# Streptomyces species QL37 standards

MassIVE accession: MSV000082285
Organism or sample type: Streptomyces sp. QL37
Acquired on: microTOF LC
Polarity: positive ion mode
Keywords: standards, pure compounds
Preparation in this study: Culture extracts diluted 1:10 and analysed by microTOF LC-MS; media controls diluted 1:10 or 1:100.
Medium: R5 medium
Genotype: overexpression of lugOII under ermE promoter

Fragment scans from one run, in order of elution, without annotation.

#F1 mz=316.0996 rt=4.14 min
#Product m/z	I
245.086	3.6
260.107	1.6
270.091	1.3
271.092	1.3
272.091	4.5
273.080	29.0
274.083	5.6
275.094	4.9
286.089	1.3
287.108	1.3
288.102	3.5
291.103	1.7
299.085	10.0
300.088	7.7
301.082	3.6
302.083	1.3
303.090	5.7
316.100	100.0

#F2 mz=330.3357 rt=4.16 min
#Product m/z	I
106.091	1.8
195.112	3.0
230.053	3.3
256.033	2.2
261.084	2.0
271.087	1.7
276.101	2.1
284.106	2.6
286.093	1.6
287.074	3.8
288.075	2.4
301.080	2.7
302.100	4.4
303.080	2.4
304.082	2.3
312.323	14.1
313.332	1.7
315.107	2.2
316.100	2.5
317.076	3.9
328.306	2.8
330.338	100.0

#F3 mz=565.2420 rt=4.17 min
#Product m/z	I
279.104	23.1
282.095	8.1
287.108	19.1
291.102	17.9
298.098	15.6
299.110	7.1
303.109	12.0
313.126	18.8
314.106	12.1
315.097	6.9
321.119	15.1
329.117	78.2
330.116	11.4
331.132	9.9
333.112	44.6
334.115	12.1
342.090	6.9
357.114	100.0
358.111	37.5
359.124	19.9
375.125	23.9
376.126	7.5

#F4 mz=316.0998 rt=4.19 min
#Product m/z	I
245.091	5.4
247.082	2.2
248.088	2.5
261.094	2.8
272.089	3.8
273.082	34.1
274.084	7.1
275.090	6.3
276.078	6.8
286.078	2.3
288.105	3.9
289.090	3.0
290.115	2.7
291.103	5.6
299.081	8.0
300.087	4.3
301.083	6.6
302.086	2.4
303.087	5.8
304.073	29.6
305.077	2.5
316.099	100.0

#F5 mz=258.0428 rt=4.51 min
#Product m/z	I
91.051	5.7
105.032	57.4
106.040	4.8
120.077	6.3
145.109	4.3
152.061	4.8
153.068	13.9
154.078	9.0
168.060	6.3
181.070	15.8
182.068	5.4
196.050	12.0
197.059	10.5
213.054	75.0
214.062	100.0
215.070	9.9
224.050	8.0
225.060	4.6
227.063	4.8
241.044	5.8
242.059	62.8
243.052	11.9

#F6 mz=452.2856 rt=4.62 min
#Product m/z	I
91.054	23.4
98.092	9.0
105.067	12.4
109.093	9.7
119.091	11.5
131.078	12.2
133.098	13.9
145.102	13.7
149.132	9.4
173.134	9.9
183.119	13.0
185.136	11.0
279.106	9.5
317.071	12.4
407.127	15.1
409.168	13.9
417.125	28.6
418.134	9.2
435.136	100.0
436.139	37.1
437.154	15.6
449.289	11.0

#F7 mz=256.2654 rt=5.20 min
#Product m/z	I
91.051	8.1
93.064	20.9
94.068	5.4
95.082	28.4
97.063	10.0
101.065	5.9
102.087	5.0
105.066	5.9
107.082	19.5
108.085	3.5
109.101	13.0
111.079	17.3
112.079	4.8
116.104	4.4
121.101	18.1
122.110	6.6
135.113	14.3
139.114	5.7
149.137	7.6
214.212	4.6
237.222	3.3
256.265	100.0

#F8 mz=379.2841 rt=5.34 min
#Product m/z	I
97.057	3.9
105.055	5.7
109.107	8.0
123.116	4.6
132.097	12.1
157.005	4.0
231.035	3.7
243.073	6.2
305.085	6.5
321.211	11.5
339.219	13.9
340.236	3.6
344.106	3.6
357.236	6.7
358.199	6.0
365.088	5.7
376.284	7.3
377.085	5.3
379.287	100.0

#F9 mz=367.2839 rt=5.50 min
#Product m/z	I
86.094	10.8
93.068	8.6
105.063	17.0
119.077	14.0
121.090	9.3
131.081	18.1
132.092	11.6
133.100	11.0
149.133	9.1
159.110	24.1
199.148	9.7
213.168	9.9
215.177	9.5
243.205	9.3
255.210	14.9
287.275	11.6
309.224	9.3
327.223	9.9
329.275	9.3
364.285	10.6
365.284	20.9
367.289	100.0

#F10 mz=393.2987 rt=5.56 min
#Product m/z	I
95.085	9.9
97.103	6.7
105.070	4.9
116.969	5.8
119.081	6.3
120.092	5.7
143.004	5.1
163.145	8.1
167.033	7.0
174.982	8.2
185.006	6.3
205.157	5.5
258.227	5.7
263.208	7.2
279.092	6.9
348.322	9.3
350.259	5.1
351.261	5.7
373.310	6.7
374.300	5.8
391.303	6.6
393.301	100.0

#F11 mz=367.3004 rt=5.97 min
#Product m/z	I
93.072	6.9
95.080	5.8
107.089	10.3
109.101	8.4
121.095	8.4
123.112	7.5
135.111	5.2
137.133	8.0
149.135	10.5
203.167	6.6
219.216	5.6
259.242	6.8
261.247	5.8
289.067	4.1
315.310	6.9
317.318	10.2
319.339	4.3
338.051	7.1
349.311	10.5
364.293	4.6
365.291	22.0
367.306	100.0

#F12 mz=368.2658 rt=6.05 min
#Product m/z	I
91.032	3.2
95.084	4.2
109.100	3.6
123.118	4.0
126.036	64.6
127.036	4.4
128.036	5.5
135.120	3.2
317.318	5.6
365.294	5.9
366.307	5.5
368.265	100.0

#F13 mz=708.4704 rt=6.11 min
#Product m/z	I
144.069	4.9
210.114	2.5
215.072	2.1
219.150	1.8
254.140	2.1
291.113	2.1
321.113	2.6
325.273	2.0
331.089	3.7
359.098	1.9
367.288	2.7
369.316	2.6
373.119	2.1
377.205	2.0
561.358	1.8
565.503	5.1
566.508	2.7
664.936	2.2
705.529	2.6
706.002	3.3
706.512	3.1
708.469	100.0

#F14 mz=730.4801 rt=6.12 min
#Product m/z	I
95.079	8.5
103.071	9.2
242.286	69.4
243.287	14.9
244.107	10.6
367.312	8.2
391.291	11.2
433.251	10.0
488.303	10.5
489.317	22.3
490.309	8.9
642.426	25.5
642.927	28.8
643.952	8.3
664.925	8.5
726.819	36.0
727.153	41.2
727.492	100.0
727.829	13.2
727.976	84.5
728.490	45.5
730.480	97.2

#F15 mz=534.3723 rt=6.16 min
#Product m/z	I
321.127	9.4
377.189	16.7
378.187	6.1
433.247	11.7
532.360	100.0
532.862	65.0

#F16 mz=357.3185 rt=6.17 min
#Product m/z	I
95.086	5.8
97.094	6.5
147.089	6.2
166.979	7.7
167.969	7.6
199.957	5.5
217.144	5.4
231.170	8.3
245.192	9.6
246.198	4.2
259.211	9.1
273.242	6.5
294.080	6.5
309.117	4.1
312.116	5.1
318.105	5.8
337.097	6.5
338.356	5.8
339.321	6.4
355.140	10.0
355.298	39.3
357.316	100.0

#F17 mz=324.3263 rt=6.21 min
#Product m/z	I
232.085	4.1
237.081	3.4
248.071	3.9
250.103	4.3
261.066	3.9
262.103	4.3
275.105	5.2
277.104	3.7
281.099	5.9
282.314	3.8
285.090	4.8
289.093	6.2
303.097	10.4
304.103	5.2
322.308	6.0
324.325	100.0

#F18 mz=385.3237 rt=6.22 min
#Product m/z	I
95.082	3.6
97.089	3.5
109.101	9.8
119.079	2.8
126.036	47.2
127.038	5.9
128.035	3.2
159.116	3.7
241.199	2.6
245.189	2.6
255.215	2.3
261.072	2.4
333.363	2.8
341.197	5.4
367.337	5.6
370.323	3.1
382.282	43.1
383.326	54.7
385.323	100.0

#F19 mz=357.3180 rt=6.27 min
#Product m/z	I
97.101	8.4
98.105	5.7
105.061	4.2
245.195	7.0
255.240	4.0
258.222	3.7
259.207	3.7
267.123	4.5
309.126	3.7
310.115	4.8
312.103	3.7
312.331	6.0
339.300	5.4
340.102	4.8
354.421	4.8
355.122	13.0
355.307	14.1
357.322	100.0

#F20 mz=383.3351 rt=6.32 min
#Product m/z	I
93.066	4.0
95.082	14.0
97.097	9.8
109.098	13.9
121.098	4.1
123.116	9.5
126.037	2.9
135.116	4.0
137.133	3.2
149.129	3.0
245.183	3.2
259.206	4.4
260.231	5.8
268.297	3.0
275.268	5.1
285.228	4.2
331.347	10.7
333.350	5.9
349.321	3.9
380.323	4.2
381.321	56.6
383.331	100.0

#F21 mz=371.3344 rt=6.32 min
#Product m/z	I
95.086	5.7
97.096	6.9
109.099	4.8
121.106	4.6
133.075	5.0
166.987	10.9
175.129	3.8
189.127	4.9
199.965	8.0
202.955	3.2
203.140	4.0
217.158	3.4
231.171	4.8
245.198	6.2
257.194	4.4
259.206	4.4
301.264	3.8
319.339	5.3
353.321	3.6
368.313	3.9
369.321	41.5
371.336	100.0

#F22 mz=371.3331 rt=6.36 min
#Product m/z	I
95.087	8.8
97.099	8.4
101.038	6.2
109.092	5.4
111.109	3.8
133.061	3.8
137.133	4.6
165.973	8.4
166.988	6.9
199.959	11.4
201.961	4.0
231.176	4.2
245.189	4.6
246.193	4.2
259.208	5.7
277.299	4.1
351.317	5.5
354.324	3.8
355.267	3.7
368.325	5.0
369.321	35.9
371.333	100.0

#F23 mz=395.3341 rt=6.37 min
#Product m/z	I
95.082	12.6
97.093	4.4
109.100	15.2
111.118	3.7
121.100	10.4
123.114	9.5
126.035	78.5
127.040	9.1
135.117	4.2
137.129	5.3
149.127	3.8
259.208	5.5
343.341	5.8
345.347	10.5
392.316	3.3
393.320	36.5
395.334	100.0

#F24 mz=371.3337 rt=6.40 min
#Product m/z	I
87.021	3.3
98.104	6.6
105.034	6.2
109.105	7.9
123.113	6.5
199.964	7.0
203.138	4.1
217.162	9.9
241.189	6.0
245.200	4.9
259.205	3.4
273.223	6.3
284.270	3.6
315.267	3.3
351.333	3.7
353.327	3.4
368.342	8.6
369.320	42.5
371.330	100.0

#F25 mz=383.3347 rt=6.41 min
#Product m/z	I
93.068	8.3
95.088	14.7
109.094	15.3
123.115	26.4
172.097	11.3
231.179	13.8
233.219	12.9
245.207	17.8
255.213	8.9
259.211	15.0
263.274	8.6
271.213	9.2
273.218	10.7
277.286	17.5
326.181	11.3
331.331	19.9
333.343	17.5
334.348	15.0
365.319	17.2
380.310	8.9
381.327	100.0

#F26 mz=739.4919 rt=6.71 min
#Product m/z	I
130.157	11.0
236.153	7.3
439.202	9.4
440.216	3.8
453.293	4.6
472.366	5.8
483.251	17.2
484.285	4.5
495.263	29.3
496.272	9.9
497.269	23.2
498.273	6.8
500.380	4.0
501.405	3.3
511.286	8.8
551.321	9.9
552.329	4.9
563.468	5.5
735.474	3.4
736.590	5.2
737.588	7.6
739.494	100.0

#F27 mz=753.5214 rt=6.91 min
#Product m/z	I
121.073	3.6
217.099	6.3
263.103	8.4
483.262	4.3
497.271	37.2
498.273	7.0
511.282	17.8
512.308	9.7
513.329	6.7
533.448	4.7
577.482	12.1
578.488	6.1
687.546	3.9
737.537	8.5
750.041	3.8
750.521	4.6
750.683	3.6
750.919	7.3
751.110	11.6
751.314	9.9
751.516	5.6
753.519	100.0

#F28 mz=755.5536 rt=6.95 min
#Product m/z	I
217.091	15.9
246.093	5.6
451.336	6.5
452.335	6.4
495.319	9.7
497.276	14.1
498.284	4.8
510.322	4.5
511.290	5.3
513.335	22.6
514.330	10.1
533.452	33.8
534.460	6.4
541.335	4.6
577.477	7.6
687.548	4.6
693.545	4.4
711.459	4.8
737.553	16.7
738.546	12.3
753.512	31.9
755.556	100.0

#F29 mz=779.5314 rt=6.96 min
#Product m/z	I
117.100	2.2
253.142	2.1
373.244	3.6
395.260	1.8
417.271	2.3
424.278	2.7
445.322	2.1
447.287	2.4
460.294	1.9
469.810	1.9
562.855	2.4
577.378	2.5
665.445	1.8
737.494	2.7
775.524	3.2
775.782	2.2
776.034	6.3
776.285	4.8
776.519	3.7
776.727	2.4
777.547	3.8
779.532	100.0

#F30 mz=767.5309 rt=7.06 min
#Product m/z	I
299.260	1.7
327.284	2.6
435.266	2.0
453.297	3.5
469.274	2.1
483.306	2.4
497.276	25.8
498.286	9.4
511.288	7.3
512.301	2.8
525.306	15.5
526.316	5.2
552.515	2.2
591.495	13.6
592.505	2.1
634.518	1.5
652.368	1.7
764.858	21.3
765.192	32.2
765.528	24.6
765.857	10.5
767.534	100.0

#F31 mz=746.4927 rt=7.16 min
#Product m/z	I
327.082	5.2
383.147	8.2
439.203	30.3
440.209	11.5
495.268	100.0
496.273	33.5
497.272	5.8
551.332	74.8
552.333	30.1
553.342	4.6
607.394	30.9
608.397	12.4
663.458	5.1

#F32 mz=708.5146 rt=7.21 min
#Product m/z	I
307.117	4.1
327.087	4.0
383.157	8.0
384.145	6.9
439.203	21.2
440.208	8.5
495.265	100.0
496.276	29.8
497.262	8.5
551.329	80.3
552.329	43.0
553.322	8.7
607.394	46.3
608.393	24.4
609.400	5.5
663.462	12.9
664.455	10.9
679.503	4.0
689.742	4.0
705.445	5.9
705.798	8.1

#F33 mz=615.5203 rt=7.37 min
#Product m/z	I
373.288	43.8
374.292	9.2
387.302	10.2
388.312	4.6
615.515	100.0

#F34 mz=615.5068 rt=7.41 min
#Product m/z	I
116.072	2.4
163.043	2.0
297.281	1.7
357.325	2.3
359.267	1.8
373.285	37.9
374.285	8.6
387.303	4.7
458.292	1.9
612.398	2.0
615.509	100.0

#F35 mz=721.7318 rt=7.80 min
#Product m/z	I
186.125	2.4
235.892	2.4
258.165	2.2
273.184	3.0
296.181	2.2
329.190	2.1
389.229	2.6
409.271	2.4
417.751	2.2
491.305	2.4
504.839	1.9
533.660	2.2
539.891	2.3
591.392	2.2
628.414	2.4
639.083	2.6
680.962	2.3
685.440	2.4
685.693	2.3
707.093	2.1
719.533	3.0
721.736	100.0

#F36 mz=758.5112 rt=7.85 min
#Product m/z	I
223.140	3.9
343.876	3.6
441.288	3.7
483.109	3.6
568.867	3.5
591.498	10.8
606.405	3.4
619.508	3.6
648.920	3.3
665.442	4.1
709.471	3.8
725.081	3.7
745.322	5.1
748.295	3.7
753.514	5.4
754.101	3.8
754.518	4.0
755.015	3.4
755.680	5.1
755.844	5.5
756.496	17.4
758.510	100.0

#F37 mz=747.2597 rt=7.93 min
#Product m/z	I
172.115	4.3
274.200	4.1
475.314	5.7
491.320	3.8
497.854	4.2
511.337	6.2
550.344	4.0
618.381	4.1
634.909	4.3
666.463	4.3
709.395	4.8
710.471	6.9
736.095	6.5
743.540	4.3
743.775	5.6
744.008	6.2
744.705	16.1
744.862	40.4
745.179	66.0
745.524	55.8
745.728	7.1
747.258	100.0

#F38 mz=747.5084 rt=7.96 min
#Product m/z	I
380.744	3.0
477.296	3.3
526.342	5.3
584.896	3.2
607.409	3.6
651.442	2.9
681.504	5.6
682.507	2.9
709.390	8.0
736.309	3.1
744.704	14.7
744.861	60.7
745.179	71.6
745.518	72.9
745.706	7.4
745.863	38.5
747.505	100.0

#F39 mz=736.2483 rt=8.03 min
#Product m/z	I
313.201	2.4
359.241	2.3
401.256	2.4
459.313	3.4
475.295	2.8
533.352	5.0
539.373	2.4
539.857	3.3
548.380	2.2
554.877	2.2
576.889	2.4
607.399	4.4
613.407	2.9
620.087	3.1
665.443	3.0
671.976	3.2
679.456	2.2
724.921	2.5
725.976	2.5
733.788	2.3
733.975	2.7
736.249	100.0

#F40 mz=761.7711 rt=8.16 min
#Product m/z	I
359.221	2.7
431.297	2.1
468.819	2.9
471.167	3.2
475.312	2.3
475.813	2.3
481.317	2.2
511.333	2.7
511.857	2.5
597.400	2.4
621.431	2.2
626.409	2.2
744.907	3.6
745.085	3.9
745.303	3.9
746.126	3.2
756.912	2.1
758.015	4.1
758.263	3.1
758.510	3.7
758.744	2.5
761.770	100.0

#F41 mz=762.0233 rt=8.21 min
#Product m/z	I
247.836	1.7
353.240	1.5
424.282	2.1
431.277	2.2
467.807	2.1
475.815	1.8
496.339	2.9
518.837	1.6
590.378	1.9
649.910	1.6
678.455	1.9
744.889	1.7
745.294	2.5
747.492	2.2
748.482	1.8
758.330	2.5
758.531	2.2
758.972	2.0
759.529	1.8
760.105	2.5
760.314	2.2
762.013	100.0

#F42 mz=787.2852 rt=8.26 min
#Product m/z	I
409.265	2.6
491.322	2.3
665.446	3.3
761.764	2.8
764.199	3.8
772.522	2.7
773.014	4.9
773.291	2.2
774.127	2.9
774.319	3.4
782.896	2.2
783.135	2.8
783.333	6.4
783.525	4.4
783.765	4.0
784.002	3.6
784.284	2.8
784.617	2.8
785.038	2.2
785.519	10.9
785.719	6.5
787.284	100.0

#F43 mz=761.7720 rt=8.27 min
#Product m/z	I
273.197	2.7
453.287	3.2
505.339	2.8
534.857	2.9
540.365	2.4
554.389	3.4
652.461	2.8
667.726	2.7
732.136	2.5
738.548	2.5
744.133	2.7
744.924	2.8
745.111	5.1
745.297	3.3
745.721	2.7
748.489	3.0
756.513	3.8
758.217	2.7
758.843	3.9
759.905	4.9
760.109	5.8
761.768	100.0

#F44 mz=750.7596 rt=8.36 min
#Product m/z	I
208.130	1.8
395.737	1.8
431.239	1.8
468.968	2.0
540.872	2.1
569.365	2.4
607.416	1.8
696.807	1.8
715.981	1.8
723.477	2.1
736.098	4.9
736.501	3.7
737.494	2.6
742.051	1.7
746.554	2.1
746.879	2.3
747.508	2.3
747.996	2.4
748.293	3.1
748.508	6.9
748.964	1.8
750.760	100.0

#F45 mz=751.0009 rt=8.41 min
#Product m/z	I
294.233	2.9
313.201	3.9
344.215	3.1
367.931	2.7
401.934	3.3
460.298	3.7
493.502	3.3
611.910	2.7
641.423	2.8
736.306	3.9
736.489	3.3
739.492	3.1
739.738	3.3
747.494	5.6
747.699	5.1
747.895	4.6
748.314	4.3
748.504	4.9
748.686	4.3
749.183	5.7
749.471	5.1
751.006	100.0

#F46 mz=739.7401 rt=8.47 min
#Product m/z	I
475.320	3.2
489.328	3.3
548.332	3.5
549.363	3.0
551.710	2.9
599.374	4.8
673.533	8.7
674.533	5.2
699.047	3.2
706.659	3.5
724.491	3.3
729.836	3.4
730.680	2.8
735.461	3.9
736.093	23.2
736.285	31.5
736.480	27.7
736.701	6.1
736.858	3.3
737.091	8.1
737.442	4.2
739.745	100.0

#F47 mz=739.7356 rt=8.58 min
#Product m/z	I
408.252	5.4
468.301	4.5
505.803	4.1
526.332	7.5
533.830	4.3
598.371	4.3
673.524	5.6
674.540	4.0
680.461	4.5
722.660	4.0
727.311	6.8
727.486	4.3
727.663	4.2
735.887	6.1
736.086	25.3
736.288	45.9
736.471	27.4
736.697	13.8
736.881	15.8
737.084	16.3
737.478	5.8
739.740	100.0

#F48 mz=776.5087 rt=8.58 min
#Product m/z	I
402.248	1.8
424.245	2.1
453.277	2.7
598.389	2.4
620.904	3.4
627.416	1.9
678.943	1.9
729.219	2.8
740.235	1.8
740.476	2.3
765.252	2.1
765.503	3.5
766.100	1.8
772.286	2.0
772.522	2.7
773.228	2.4
773.914	4.9
774.102	4.9
774.310	11.6
774.505	8.0
774.701	12.5
776.512	100.0

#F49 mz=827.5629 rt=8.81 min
#Product m/z	I
491.339	2.5
504.334	2.5
781.549	2.6
786.206	2.3
789.724	2.4
791.042	3.0
791.287	2.4
796.530	3.2
810.328	3.4
814.956	5.8
815.152	4.1
815.550	3.7
823.304	2.6
823.567	7.1
823.768	12.8
823.964	12.8
824.161	13.4
824.347	10.0
824.560	5.2
825.567	3.9
825.952	4.5
827.564	100.0

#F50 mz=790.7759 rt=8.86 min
#Product m/z	I
453.294	2.2
482.310	2.5
513.130	1.8
592.358	2.0
665.433	3.4
754.527	2.9
776.000	2.3
776.908	2.9
781.763	1.8
785.723	2.0
786.131	2.8
786.503	2.4
787.041	2.7
787.321	2.1
787.510	2.5
787.911	3.4
788.122	4.1
788.324	5.8
788.524	5.1
788.723	2.3
788.934	3.1
790.779	100.0

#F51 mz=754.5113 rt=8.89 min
#Product m/z	I
313.219	4.4
505.313	3.6
511.333	4.6
518.340	4.3
548.841	6.2
627.390	3.9
641.420	4.4
642.405	6.4
657.928	3.4
665.432	3.7
698.484	4.8
725.265	4.4
728.478	3.9
730.248	4.7
733.487	4.3
742.488	3.4
750.761	3.7
751.068	5.5
751.274	4.1
751.495	9.4
751.703	3.8
754.506	100.0

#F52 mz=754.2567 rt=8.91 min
#Product m/z	I
204.156	2.9
221.911	3.8
530.084	3.0
549.358	3.7
562.360	4.1
563.363	2.5
575.368	2.2
584.379	3.6
591.875	3.6
664.419	3.2
687.556	5.9
688.542	2.5
733.354	3.9
741.144	3.2
741.642	2.9
744.485	4.9
744.665	2.9
750.742	2.4
750.967	3.6
751.311	6.3
752.660	3.2
754.255	100.0

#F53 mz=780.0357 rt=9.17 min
#Product m/z	I
504.355	3.6
547.850	3.7
666.476	3.5
678.163	3.5
724.265	3.5
724.865	3.4
743.514	3.7
745.881	3.2
747.692	4.8
762.907	4.7
765.362	3.5
768.123	3.2
776.726	29.6
776.935	47.2
777.132	43.9
777.343	34.4
777.532	30.7
777.735	16.6
777.921	5.4
778.121	3.8
778.334	4.0
780.042	100.0

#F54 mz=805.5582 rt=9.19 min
#Product m/z	I
375.239	2.9
387.241	2.5
433.285	2.3
461.294	2.5
504.328	2.3
561.041	2.4
562.884	3.0
569.385	2.3
608.429	2.5
677.450	3.2
723.519	3.3
777.120	3.3
787.525	2.6
788.539	3.3
790.541	2.4
791.045	2.6
797.554	2.2
802.059	3.5
802.287	3.5
803.550	2.8
803.734	7.6
805.556	100.0

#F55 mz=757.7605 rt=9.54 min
#Product m/z	I
606.398	5.4
635.400	6.7
651.434	5.4
661.582	4.5
719.090	7.6
727.490	4.5
727.678	5.2
727.884	5.6
728.088	6.9
745.115	4.8
745.303	4.3
745.713	4.8
747.702	7.2
747.903	7.6
754.104	8.3
754.515	5.0
754.716	6.2
755.511	5.2
755.684	4.8
755.843	9.1
756.167	7.4
757.763	100.0
